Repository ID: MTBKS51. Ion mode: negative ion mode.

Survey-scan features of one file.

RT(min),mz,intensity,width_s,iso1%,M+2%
6.36,201.115,7.1e0,3,-,-
6.36,621.114,6.1e0,4,-,-
6.37,641.118,5.5e1,5,-,-
6.37,583.177,9.1e0,3,-,-
6.37,349.048,8.1e0,4,-,-
6.37,692.067,6.1e0,6,-,-
6.38,179.110,4.3e1,6,-,-
6.38,438.031,3.6e1,6,-,-
6.38,595.108,2.6e1,4,-,-
6.38,596.124,1.9e1,4,-,-
6.38,453.217,1.4e1,4,-,-
6.38,173.875,1.2e1,3,-,-
6.38,101.941,8.1e0,7,-,-
6.38,438.038,3.9e1,6,-,-
6.38,612.128,2.4e1,3,-,-
6.38,223.100,1.9e1,4,-,-
6.38,118.939,7.1e0,5,-,-
6.39,641.127,5.6e1,3,-,-
6.39,763.336,1.0e1,4,-,-
6.40,178.983,1.1e1,5,-,-
6.40,621.345,1.0e1,4,-,-
6.40,101.030,4.7e0,5,-,-
6.41,145.932,1.4e1,3,-,-
6.41,112.987,7.1e0,4,-,-
6.42,118.995,1.0e1,10,-,-
6.44,605.354,3.4e1,4,24,-
6.44,183.015,1.4e1,7,-,-
6.44,409.076,8.1e0,6,-,-
6.44,117.932,1.8e1,4,-,-
6.44,612.120,1.6e1,4,-,-
6.44,559.313,8.3e0,7,-,-
6.44,839.389,5.1e0,6,-,-
6.47,448.179,5.1e0,4,-,-
6.48,610.101,1.4e1,3,-,-
6.48,473.205,1.0e1,4,-,-
6.49,190.934,1.0e1,4,-,-
6.49,623.206,2.5e1,5,-,-
6.50,101.944,1.0e1,6,-,-
6.50,589.210,6.1e0,5,-,-
6.51,206.983,2.8e1,4,-,-
